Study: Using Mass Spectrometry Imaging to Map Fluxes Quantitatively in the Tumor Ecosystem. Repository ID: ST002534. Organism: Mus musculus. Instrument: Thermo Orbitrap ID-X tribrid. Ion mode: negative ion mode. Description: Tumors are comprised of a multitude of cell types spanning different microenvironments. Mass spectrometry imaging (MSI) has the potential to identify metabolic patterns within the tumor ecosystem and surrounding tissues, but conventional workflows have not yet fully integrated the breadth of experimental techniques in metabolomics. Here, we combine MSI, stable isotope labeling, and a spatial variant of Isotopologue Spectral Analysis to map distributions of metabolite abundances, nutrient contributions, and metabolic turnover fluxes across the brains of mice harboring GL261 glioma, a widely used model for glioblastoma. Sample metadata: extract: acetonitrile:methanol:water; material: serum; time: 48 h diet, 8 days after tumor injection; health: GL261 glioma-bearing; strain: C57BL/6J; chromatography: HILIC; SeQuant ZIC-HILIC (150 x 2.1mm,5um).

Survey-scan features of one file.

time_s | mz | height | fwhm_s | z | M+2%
413 | 129.019 | 9.0e3 | 11 | - | -
413 | 131.026 | 8.8e3 | 11 | - | -
413 | 172.002 | 7.8e3 | 11 | - | -
413 | 275.111 | 7.4e3 | 13 | - | -
413 | 327.956 | 7.3e3 | 9 | - | -
413 | 234.031 | 6.8e3 | 11 | - | -
413 | 324.946 | 5.7e3 | 9 | - | -
413 | 270.968 | 5.3e3 | 9 | - | -
413 | 249.978 | 4.9e3 | 11 | - | -
413 | 249.981 | 3.4e3 | 9 | - | -
413 | 115.076 | 3.4e3 | 111 | - | -
413 | 170.997 | 3.3e3 | 35 | - | -
415 | 96.970 | 9.0e4 | 9 | - | -
415 | 230.999 | 1.1e4 | 15 | 1 | -
415 | 145.018 | 8.3e3 | 11 | - | -
415 | 145.016 | 7.0e3 | 15 | - | -
415 | 318.980 | 5.1e3 | 15 | - | -
415 | 246.968 | 4.2e3 | 9 | - | -
415 | 319.983 | 4.0e3 | 7 | - | -
415 | 106.043 | 3.6e3 | 17 | - | -
415 | 321.990 | 2.9e3 | 9 | - | -
415 | 170.999 | 2.8e3 | 18 | - | -
418 | 103.032 | 1.4e5 | 11 | - | -
418 | 150.032 | 1.2e5 | 9 | - | -
418 | 225.099 | 5.5e3 | 11 | - | -
418 | 320.987 | 4.4e3 | 11 | - | -
418 | 318.983 | 4.3e3 | 20 | - | -
420 | 349.057 | 4.4e3 | 13 | - | -
420 | 197.076 | 3.2e3 | 11 | - | -
422 | 176.096 | 5.6e4 | 9 | 1 | 25
422 | 174.957 | 4.2e4 | 28 | - | -
422 | 177.099 | 2.7e4 | 11 | - | -
422 | 134.093 | 2.5e4 | 9 | - | -
422 | 350.188 | 9.4e3 | 9 | - | -
422 | 351.191 | 7.9e3 | 9 | - | -
422 | 197.074 | 7.6e3 | 13 | - | -
422 | 135.096 | 6.9e3 | 11 | - | -
422 | 352.195 | 6.3e3 | 9 | - | -
422 | 179.105 | 6.3e3 | 11 | - | -
422 | 196.070 | 6.3e3 | 13 | - | -
422 | 372.170 | 5.9e3 | 9 | - | -
422 | 373.174 | 5.6e3 | 9 | - | -
422 | 353.199 | 4.9e3 | 9 | - | -
422 | 196.072 | 4.9e3 | 13 | - | -
422 | 348.054 | 4.4e3 | 13 | - | -
422 | 349.185 | 4.0e3 | 9 | - | -
422 | 235.085 | 4.0e3 | 9 | - | -
422 | 234.081 | 3.3e3 | 9 | - | -
422 | 236.088 | 3.0e3 | 9 | - | -
422 | 233.078 | 2.9e3 | 11 | - | -
424 | 88.041 | 6.0e3 | 15 | - | -
424 | 210.029 | 5.2e3 | 9 | - | -
424 | 87.009 | 3.8e3 | 33 | - | -
424 | 434.964 | 3.1e3 | 11 | - | -
424 | 89.027 | 3.0e3 | 67 | - | -
424 | 551.254 | 2.7e3 | 13 | - | -
426 | 260.999 | 1.8e4 | 13 | 1 | -
426 | 261.001 | 1.7e4 | 13 | 1 | -
426 | 240.020 | 1.4e4 | 11 | - | -
426 | 93.009 | 6.7e3 | 57 | - | -
426 | 231.019 | 6.2e3 | 15 | - | -
426 | 224.983 | 6.0e3 | 44 | - | -
426 | 242.027 | 4.0e3 | 11 | - | -
426 | 411.433 | 3.6e3 | 11 | 2 | -
426 | 410.178 | 3.5e3 | 13 | 2 | -
426 | 411.181 | 3.5e3 | 9 | - | -
426 | 120.012 | 3.5e3 | 11 | - | -
426 | 300.991 | 2.7e3 | 9 | - | -
429 | 818.857 | 1.0e5 | 13 | 2 | -
429 | 91.031 | 6.4e4 | 57 | - | -
429 | 194.907 | 5.4e4 | 11 | - | -
429 | 157.124 | 4.9e4 | 65 | - | -
429 | 229.012 | 3.3e4 | 13 | - | -
429 | 545.568 | 1.7e4 | 13 | 3 | -
429 | 232.022 | 1.3e4 | 13 | - | -
429 | 547.241 | 1.0e4 | 11 | 3 | -
429 | 99.926 | 7.6e3 | 22 | - | -
429 | 232.024 | 7.3e3 | 13 | - | -
429 | 829.847 | 5.1e3 | 15 | 2 | -
429 | 68.996 | 5.0e3 | 15 | - | -
429 | 195.906 | 4.7e3 | 11 | - | -
429 | 231.021 | 4.2e3 | 9 | - | -
429 | 409.175 | 3.8e3 | 13 | - | -
429 | 411.684 | 3.7e3 | 18 | 2 | -
429 | 384.967 | 2.8e3 | 9 | - | -
429 | 410.932 | 2.7e3 | 9 | - | -
431 | 116.929 | 9.6e4 | 15 | - | -
431 | 156.947 | 4.2e4 | 11 | - | -
431 | 135.021 | 4.1e4 | 11 | - | -
431 | 96.978 | 2.2e4 | 13 | - | -
431 | 768.332 | 1.4e4 | 11 | 2 | -
431 | 136.023 | 1.3e4 | 15 | - | -
431 | 122.907 | 8.7e3 | 13 | - | -
431 | 105.970 | 6.9e3 | 15 | - | -
431 | 771.343 | 6.4e3 | 13 | 2 | -
431 | 87.045 | 4.8e3 | 13 | - | -
431 | 408.924 | 4.0e3 | 13 | 2 | -
431 | 225.161 | 2.9e3 | 13 | - | -
431 | 336.901 | 2.9e3 | 13 | - | -
431 | 165.019 | 2.7e3 | 50 | - | -
433 | 140.012 | 1.4e4 | 13 | - | -
433 | 194.939 | 1.1e4 | 29 | - | -
433 | 116.073 | 8.9e3 | 26 | - | -
433 | 140.013 | 7.0e3 | 9 | - | -
433 | 353.150 | 3.3e3 | 18 | - | -
435 | 115.004 | 8.9e4 | 7 | - | -
435 | 166.056 | 1.1e4 | 31 | - | -
435 | 92.037 | 3.2e3 | 33 | - | -
435 | 236.990 | 2.8e3 | 9 | - | -
435 | 336.070 | 2.7e3 | 9 | - | -
437 | 134.020 | 1.9e4 | 11 | - | -
437 | 71.014 | 2.7e3 | 20 | - | -
440 | 116.007 | 9.0e4 | 9 | - | -
440 | 117.011 | 6.0e4 | 9 | - | -
440 | 118.014 | 2.5e4 | 9 | 1 | -
440 | 105.937 | 6.3e3 | 39 | - | -
440 | 255.226 | 5.2e3 | 42 | - | -
440 | 119.017 | 5.0e3 | 13 | - | -
444 | 115.003 | 1.0e5 | 7 | - | -
444 | 213.033 | 1.0e4 | 11 | - | -
444 | 139.043 | 4.3e3 | 24 | - | -
446 | 179.055 | 1.0e5 | 7 | 1 | -
446 | 96.960 | 8.6e4 | 15 | - | -
446 | 135.028 | 3.2e4 | 11 | 1 | -
446 | 207.013 | 1.8e4 | 13 | - | -
446 | 139.042 | 1.7e4 | 11 | - | -
446 | 207.015 | 1.4e4 | 13 | - | -
446 | 213.035 | 8.6e3 | 11 | - | -
446 | 185.076 | 7.5e3 | 13 | - | -
446 | 255.238 | 4.9e3 | 11 | - | -
446 | 138.039 | 4.9e3 | 9 | - | -
446 | 140.917 | 3.8e3 | 42 | - | -
446 | 118.951 | 3.1e3 | 46 | - | -
446 | 210.023 | 2.7e3 | 11 | - | -
448 | 174.946 | 2.2e4 | 11 | - | -
448 | 185.075 | 1.8e4 | 11 | - | -
448 | 91.023 | 4.2e3 | 26 | - | -
448 | 182.064 | 3.8e3 | 11 | - | -
448 | 216.926 | 3.5e3 | 11 | - | -
448 | 156.935 | 3.3e3 | 11 | - | -
448 | 152.985 | 2.9e3 | 11 | - | -
448 | 224.914 | 2.8e3 | 9 | - | -
451 | 96.960 | 1.2e5 | 9 | - | -
451 | 194.905 | 9.2e4 | 9 | - | -
451 | 99.925 | 1.2e4 | 11 | - | -
451 | 234.912 | 1.0e4 | 11 | - | -
451 | 173.956 | 7.5e3 | 9 | - | -
451 | 166.956 | 5.4e3 | 11 | - | -
451 | 92.036 | 5.2e3 | 11 | - | -
451 | 276.893 | 5.0e3 | 11 | - | -
451 | 314.887 | 4.9e3 | 15 | - | -
451 | 155.065 | 4.5e3 | 35 | - | -
451 | 256.894 | 4.2e3 | 22 | - | -
451 | 334.870 | 3.8e3 | 13 | - | -
451 | 272.880 | 3.5e3 | 9 | - | -
451 | 144.975 | 3.3e3 | 31 | - | -
451 | 330.899 | 3.3e3 | 11 | - | -
451 | 93.046 | 2.9e3 | 60 | - | -
451 | 124.040 | 2.9e3 | 66 | - | -
453 | 293.176 | 4.2e4 | 42 | 1 | -
453 | 234.923 | 2.5e4 | 38 | - | -
453 | 107.933 | 6.2e3 | 18 | - | -
453 | 312.890 | 3.6e3 | 33 | - | -
453 | 96.971 | 3.4e3 | 20 | - | -
455 | 125.899 | 2.6e4 | 18 | - | -
455 | 234.914 | 1.1e4 | 22 | - | -
455 | 78.961 | 9.9e3 | 18 | - | -
455 | 171.103 | 9.6e3 | 11 | - | -
455 | 122.907 | 7.6e3 | 13 | - | -
455 | 173.957 | 7.3e3 | 33 | - | -
455 | 89.026 | 5.9e3 | 18 | - | -
455 | 234.932 | 5.4e3 | 31 | - | -
455 | 336.871 | 5.1e3 | 40 | - | -
455 | 316.898 | 5.0e3 | 35 | - | -
455 | 157.087 | 4.8e3 | 18 | - | -
455 | 135.030 | 4.5e3 | 18 | - | -
455 | 137.967 | 4.2e3 | 11 | - | -
455 | 185.082 | 3.9e3 | 35 | - | -
455 | 328.028 | 3.8e3 | 29 | - | -
455 | 274.906 | 3.4e3 | 29 | - | -
455 | 216.928 | 3.2e3 | 22 | - | -
455 | 330.902 | 3.2e3 | 22 | - | -
455 | 115.076 | 3.1e3 | 49 | - | -
455 | 289.032 | 3.1e3 | 9 | - | -
455 | 219.175 | 2.9e3 | 51 | - | -
455 | 236.920 | 2.7e3 | 40 | - | -
457 | 116.929 | 1.4e5 | 35 | - | -
457 | 93.002 | 9.8e4 | 11 | - | -
457 | 133.015 | 4.3e4 | 11 | - | -
457 | 95.980 | 3.3e4 | 35 | - | -
457 | 174.947 | 2.0e4 | 24 | - | -
457 | 194.940 | 1.2e4 | 18 | - | -
457 | 92.036 | 1.0e4 | 40 | - | -
457 | 89.026 | 9.4e3 | 20 | - | -
457 | 232.925 | 9.1e3 | 18 | - | -
457 | 235.953 | 8.8e3 | 35 | - | -
457 | 241.219 | 8.0e3 | 40 | - | -
457 | 105.970 | 6.9e3 | 20 | - | -
457 | 91.024 | 6.9e3 | 13 | - | -
457 | 76.971 | 6.2e3 | 22 | - | -
457 | 158.944 | 6.0e3 | 11 | - | -
457 | 195.906 | 5.9e3 | 38 | - | -
457 | 196.929 | 5.8e3 | 31 | - | -
457 | 199.172 | 5.8e3 | 40 | - | -
457 | 155.947 | 5.6e3 | 31 | - | -
457 | 294.915 | 5.3e3 | 31 | - | -
457 | 91.040 | 5.3e3 | 38 | - | -
457 | 75.962 | 5.0e3 | 35 | - | -
457 | 325.184 | 5.0e3 | 46 | - | -
457 | 101.024 | 4.7e3 | 20 | - | -
457 | 276.895 | 4.5e3 | 31 | - | -
457 | 118.952 | 3.6e3 | 31 | - | -
457 | 122.968 | 3.6e3 | 15 | - | -
457 | 91.050 | 3.6e3 | 29 | - | -
457 | 194.946 | 3.6e3 | 22 | - | -
457 | 272.883 | 3.6e3 | 18 | - | -
457 | 77.970 | 3.3e3 | 20 | - | -
457 | 224.916 | 3.3e3 | 35 | - | -
457 | 112.052 | 3.1e3 | 42 | - | -
457 | 254.913 | 3.1e3 | 26 | - | -
457 | 298.943 | 2.8e3 | 42 | - | -
459 | 91.031 | 6.5e4 | 18 | 1 | 6
459 | 176.044 | 9.3e3 | 29 | - | -
459 | 237.124 | 8.7e3 | 42 | 1 | -
459 | 129.056 | 8.2e3 | 13 | - | -
459 | 252.924 | 7.6e3 | 26 | - | -
459 | 118.993 | 7.2e3 | 24 | - | -
459 | 107.934 | 6.1e3 | 40 | - | -
459 | 256.905 | 6.0e3 | 29 | - | -
459 | 88.041 | 5.4e3 | 13 | - | -
459 | 256.895 | 4.5e3 | 29 | - | -
459 | 232.927 | 4.2e3 | 27 | - | -
459 | 252.934 | 4.2e3 | 29 | - | -
459 | 185.155 | 3.5e3 | 40 | - | -
459 | 136.962 | 2.9e3 | 26 | - | -
459 | 221.157 | 2.7e3 | 33 | - | -
459 | 218.911 | 2.7e3 | 33 | - | -
462 | 227.202 | 2.5e4 | 49 | 1 | -
462 | 96.977 | 2.1e4 | 31 | - | -
462 | 68.996 | 7.5e3 | 29 | - | -
462 | 274.141 | 4.9e3 | 9 | - | -
462 | 224.985 | 4.5e3 | 35 | - | -
462 | 158.944 | 4.2e3 | 27 | - | -
462 | 118.942 | 4.0e3 | 20 | - | -
462 | 274.143 | 3.9e3 | 11 | - | -
462 | 294.918 | 3.3e3 | 24 | - | -
462 | 127.897 | 3.2e3 | 57 | - | -
462 | 156.936 | 3.2e3 | 40 | - | -
462 | 143.035 | 2.8e3 | 46 | - | -
462 | 274.915 | 2.8e3 | 46 | - | -
464 | 256.237 | 1.1e5 | 109 | - | -
464 | 255.242 | 5.8e3 | 53 | - | -
464 | 143.108 | 5.3e3 | 40 | - | -
464 | 80.965 | 5.0e3 | 42 | - | -
464 | 101.061 | 4.7e3 | 38 | - | -
464 | 236.105 | 3.8e3 | 44 | - | -
464 | 272.934 | 3.2e3 | 31 | - | -
464 | 147.030 | 2.8e3 | 42 | - | -
466 | 157.124 | 5.5e4 | 44 | 1 | -
466 | 91.024 | 6.8e3 | 33 | - | -
466 | 90.019 | 4.3e3 | 26 | - | -
466 | 221.155 | 4.3e3 | 46 | - | -
466 | 214.833 | 3.6e3 | 33 | - | -
466 | 228.932 | 3.5e3 | 29 | - | -
466 | 185.156 | 2.7e3 | 50 | - | -
468 | 425.082 | 9.7e4 | 11 | 1 | 3
468 | 427.088 | 5.0e4 | 11 | - | -
468 | 428.092 | 3.8e4 | 13 | - | -
468 | 429.095 | 2.6e4 | 11 | - | -
468 | 125.900 | 2.2e4 | 20 | - | -
468 | 430.098 | 1.7e4 | 13 | 1 | 14
468 | 83.025 | 1.7e4 | 46 | - | -
468 | 368.060 | 1.4e4 | 13 | - | -
468 | 447.063 | 1.2e4 | 13 | - | -
468 | 370.066 | 1.0e4 | 15 | - | -
468 | 371.070 | 8.9e3 | 15 | - | -
468 | 369.063 | 8.0e3 | 13 | - | -
468 | 448.066 | 5.7e3 | 11 | - | -
468 | 450.073 | 5.6e3 | 13 | - | -
468 | 85.030 | 5.3e3 | 27 | - | -
468 | 372.073 | 5.3e3 | 11 | - | -
468 | 168.981 | 5.1e3 | 18 | - | -
468 | 176.929 | 5.0e3 | 31 | - | -
468 | 205.160 | 4.8e3 | 40 | - | -
468 | 451.077 | 4.6e3 | 11 | - | -
468 | 481.001 | 4.3e3 | 15 | - | -
468 | 373.077 | 3.4e3 | 13 | - | -
468 | 452.080 | 3.0e3 | 13 | - | -
468 | 213.188 | 2.7e3 | 31 | - | -
471 | 90.028 | 7.7e4 | 33 | - | -
471 | 103.040 | 5.1e4 | 42 | - | -
471 | 105.936 | 2.8e4 | 40 | - | -
471 | 87.009 | 1.4e4 | 35 | - | -
471 | 150.013 | 9.3e3 | 11 | - | -
471 | 93.009 | 6.9e3 | 35 | - | -
471 | 449.070 | 6.3e3 | 15 | - | -
471 | 68.996 | 5.6e3 | 20 | - | -
471 | 149.012 | 4.1e3 | 20 | - | -
471 | 117.019 | 3.9e3 | 49 | - | -
471 | 469.045 | 3.8e3 | 15 | - | -
471 | 351.311 | 3.4e3 | 38 | - | -
471 | 154.967 | 3.4e3 | 22 | - | -
471 | 167.066 | 3.4e3 | 31 | - | -
471 | 205.832 | 2.9e3 | 35 | - | -
473 | 93.002 | 1.1e5 | 35 | - | -
473 | 91.031 | 6.4e4 | 22 | - | -
473 | 196.940 | 7.9e3 | 13 | - | -
473 | 213.186 | 6.0e3 | 42 | - | -
473 | 75.009 | 4.1e3 | 35 | - | -
473 | 107.935 | 3.9e3 | 27 | - | -
473 | 236.108 | 2.9e3 | 38 | - | -
475 | 130.087 | 2.8e4 | 40 | - | -
475 | 94.983 | 9.3e3 | 27 | - | -
475 | 166.957 | 8.7e3 | 35 | - | -
475 | 224.983 | 7.5e3 | 35 | - | -
475 | 100.986 | 4.9e3 | 15 | - | -
475 | 265.042 | 4.7e3 | 15 | - | -
475 | 220.147 | 4.6e3 | 42 | - | -
475 | 269.251 | 4.3e3 | 46 | - | -
475 | 166.959 | 3.7e3 | 29 | - | -
475 | 262.032 | 3.6e3 | 9 | - | -
475 | 352.893 | 3.6e3 | 38 | - | -
475 | 90.010 | 3.4e3 | 35 | - | -
475 | 112.988 | 3.0e3 | 27 | - | -
475 | 176.932 | 2.9e3 | 31 | - | -
477 | 94.982 | 2.2e4 | 13 | - | -
477 | 194.940 | 7.6e3 | 33 | - | -
477 | 188.939 | 6.2e3 | 31 | - | -
477 | 194.941 | 5.6e3 | 13 | - | -
477 | 135.974 | 4.9e3 | 20 | - | -
477 | 162.960 | 4.7e3 | 31 | - | -
477 | 112.988 | 4.6e3 | 15 | - | -
477 | 235.170 | 4.5e3 | 40 | - | -
477 | 92.022 | 4.3e3 | 35 | - | -
477 | 122.967 | 3.5e3 | 44 | - | -
477 | 135.975 | 3.5e3 | 24 | - | -
477 | 256.908 | 3.4e3 | 31 | 3 | -
477 | 228.934 | 2.8e3 | 24 | - | -
479 | 100.986 | 7.3e3 | 46 | - | -
479 | 154.965 | 5.5e3 | 53 | - | -
479 | 144.975 | 4.8e3 | 33 | - | -
479 | 171.141 | 4.4e3 | 40 | - | -
482 | 88.988 | 8.8e4 | 18 | - | -
482 | 194.928 | 4.7e4 | 9 | - | -
482 | 99.926 | 1.3e4 | 44 | - | -
482 | 314.889 | 6.1e3 | 13 | - | -
482 | 224.906 | 5.6e3 | 13 | - | -
482 | 311.169 | 5.2e3 | 42 | - | -
482 | 236.912 | 5.0e3 | 13 | - | -
482 | 274.011 | 4.2e3 | 11 | - | -
482 | 117.929 | 3.9e3 | 31 | - | -
482 | 354.873 | 3.7e3 | 15 | - | -
482 | 274.899 | 3.6e3 | 13 | - | -
482 | 262.953 | 3.6e3 | 15 | - | -
482 | 134.916 | 3.4e3 | 13 | - | -
482 | 203.834 | 3.1e3 | 44 | - | -
484 | 174.013 | 4.4e4 | 16 | - | -
484 | 270.926 | 3.3e4 | 11 | - | -
484 | 95.953 | 3.1e4 | 11 | 1 | -
484 | 158.935 | 1.2e4 | 11 | - | -
484 | 260.873 | 8.9e3 | 11 | - | -
484 | 166.056 | 6.9e3 | 9 | - | -
484 | 154.949 | 6.0e3 | 15 | - | -
484 | 316.888 | 5.7e3 | 18 | - | -
484 | 260.876 | 5.1e3 | 9 | - | -
484 | 274.896 | 5.0e3 | 13 | - | -
484 | 216.919 | 4.3e3 | 13 | - | -
484 | 172.961 | 4.1e3 | 42 | - | -
484 | 74.991 | 3.6e3 | 35 | - | -
484 | 224.908 | 3.6e3 | 11 | - | -
484 | 91.024 | 3.3e3 | 40 | - | -
484 | 196.866 | 3.0e3 | 46 | - | -
484 | 252.029 | 2.7e3 | 9 | - | -
486 | 336.859 | 2.6e4 | 9 | - | -
486 | 138.971 | 1.7e4 | 9 | - | -
486 | 314.879 | 1.2e4 | 9 | - | -
486 | 252.915 | 1.1e4 | 13 | - | -
486 | 129.020 | 1.1e4 | 11 | - | -
486 | 238.891 | 1.0e4 | 11 | - | -
486 | 154.064 | 9.9e3 | 15 | - | -
486 | 138.972 | 9.6e3 | 11 | - | -
486 | 105.937 | 7.6e3 | 13 | - | -
486 | 358.841 | 7.5e3 | 11 | - | -
486 | 238.894 | 7.1e3 | 9 | - | -
486 | 158.936 | 5.8e3 | 13 | - | -
486 | 456.810 | 5.7e3 | 9 | - | -
486 | 156.927 | 4.8e3 | 9 | - | -
486 | 232.883 | 4.4e3 | 11 | - | -
486 | 218.907 | 4.1e3 | 9 | - | -
486 | 218.905 | 3.9e3 | 13 | - | -
486 | 409.001 | 3.7e3 | 9 | - | -
486 | 87.036 | 3.0e3 | 9 | - | -
486 | 363.098 | 2.8e3 | 9 | - | -
486 | 348.903 | 2.8e3 | 9 | - | -
488 | 176.020 | 1.1e5 | 9 | - | -
488 | 177.023 | 3.6e4 | 9 | 1 | 16
488 | 129.019 | 1.7e4 | 9 | - | -
488 | 130.023 | 1.6e4 | 9 | - | -
488 | 131.026 | 1.2e4 | 11 | - | -
488 | 85.030 | 1.2e4 | 13 | - | -
